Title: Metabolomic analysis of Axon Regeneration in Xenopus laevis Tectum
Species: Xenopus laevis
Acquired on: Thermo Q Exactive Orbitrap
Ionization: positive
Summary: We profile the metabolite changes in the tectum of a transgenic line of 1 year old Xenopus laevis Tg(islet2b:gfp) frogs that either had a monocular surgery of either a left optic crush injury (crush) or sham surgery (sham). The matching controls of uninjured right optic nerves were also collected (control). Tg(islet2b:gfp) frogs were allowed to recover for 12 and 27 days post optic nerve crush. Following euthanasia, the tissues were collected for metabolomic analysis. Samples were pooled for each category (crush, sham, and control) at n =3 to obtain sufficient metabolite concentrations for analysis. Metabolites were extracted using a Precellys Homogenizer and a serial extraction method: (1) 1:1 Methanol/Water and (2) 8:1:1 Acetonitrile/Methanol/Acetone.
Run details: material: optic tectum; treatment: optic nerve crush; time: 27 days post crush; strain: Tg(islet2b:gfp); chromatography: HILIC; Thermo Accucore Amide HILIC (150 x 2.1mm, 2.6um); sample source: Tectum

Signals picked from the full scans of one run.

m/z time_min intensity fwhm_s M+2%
79.990 2.02 3.7e6 4 8
105.110 2.02 3.3e6 4 -
83.061 2.02 3.3e6 4 -
629.313 2.02 2.5e6 5 5
111.092 2.02 1.9e6 5 -
613.339 2.02 1.1e6 6 6
97.076 2.02 9.9e5 4 -
586.290 2.02 8.5e5 5 -
713.334 2.02 8.1e5 5 -
673.339 2.02 6.8e5 6 -
95.061 2.02 6.8e5 4 -
282.315 2.02 6.2e5 5 -
87.100 2.02 5.8e5 5 -
697.360 2.02 5.6e5 5 -
75.100 2.02 5.2e5 4 -
300.325 2.02 5.0e5 5 -
121.016 2.02 4.7e5 4 -
86.097 2.05 2.0e6 3 -
113.107 2.12 6.2e5 5 -
104.107 2.14 7.1e6 5 -
104.107 2.18 7.5e5 3 -
113.107 2.19 1.2e7 4 -
86.097 2.19 1.0e7 3 -
74.097 2.19 1.0e7 3 -
102.092 2.19 6.7e6 4 -
284.331 2.19 5.3e6 4 2
332.330 2.19 5.1e6 4 3
105.111 2.19 3.3e6 3 -
105.043 2.19 3.2e6 3 -
608.384 2.19 3.0e6 4 6
564.358 2.19 2.7e6 4 5
652.410 2.19 2.5e6 4 6
136.062 2.19 2.3e6 4 -
520.332 2.19 2.2e6 4 5
111.092 2.19 2.1e6 4 -
83.061 2.19 2.0e6 4 -
337.240 2.19 1.9e6 4 -
629.313 2.19 1.8e6 4 5
585.287 2.19 1.7e6 4 5
316.211 2.19 1.7e6 4 -
476.305 2.19 1.7e6 4 3
360.362 2.19 1.6e6 4 -
146.117 2.19 1.6e6 4 -
541.261 2.19 1.4e6 4 6
673.339 2.19 1.4e6 4 4
279.093 2.19 1.4e6 4 -
248.221 2.19 1.3e6 4 -
432.279 2.19 1.1e6 4 -
97.076 2.19 1.0e6 4 -
497.235 2.19 1.0e6 4 9
272.258 2.19 1.0e6 4 -
613.339 2.19 1.0e6 4 -
167.154 2.19 9.2e5 4 -
298.310 2.19 9.0e5 4 -
304.299 2.19 8.7e5 4 -
353.145 2.19 8.4e5 4 -
692.405 2.19 8.4e5 4 7
132.102 2.19 8.2e5 4 -
263.088 2.19 8.1e5 4 -
453.209 2.19 8.1e5 4 7
525.287 2.19 8.1e5 4 5
348.210 2.19 7.6e5 4 -
388.253 2.19 7.5e5 4 -
696.436 2.19 7.5e5 4 9
657.365 2.19 7.3e5 4 7
736.431 2.19 7.1e5 4 -
144.982 2.19 6.9e5 4 -
337.146 2.19 6.7e5 4 -
205.079 2.19 6.3e5 4 -
125.107 2.19 6.2e5 4 -
648.379 2.19 5.8e5 4 -
282.315 2.19 5.8e5 4 -
273.167 2.19 5.6e5 4 -
168.113 2.19 5.5e5 4 -
130.159 2.19 5.4e5 4 -
409.182 2.19 5.3e5 4 -
104.109 2.19 5.3e5 6 -
713.334 2.19 5.3e5 4 -
757.360 2.19 5.2e5 4 -
95.061 2.19 5.1e5 4 -
118.086 2.19 5.0e5 4 -
717.365 2.19 4.7e5 4 -
217.104 2.19 4.7e5 4 -
305.156 2.19 4.7e5 4 -
74.097 2.23 7.2e5 4 -
104.107 2.26 3.4e7 4 -
113.107 2.26 4.9e6 4 -
102.092 2.26 3.9e6 4 -
88.112 2.26 2.5e6 4 -
105.042 2.26 2.3e6 4 -
83.061 2.26 1.2e6 4 -
79.990 2.26 9.2e5 4 -
97.076 2.26 4.8e5 4 -
113.107 2.37 9.5e6 5 -
284.330 2.37 6.8e6 4 2
332.330 2.37 6.2e6 4 3
337.240 2.37 4.0e6 4 -
74.097 2.37 3.9e6 4 -
86.097 2.37 3.4e6 4 -
105.042 2.37 2.5e6 4 -
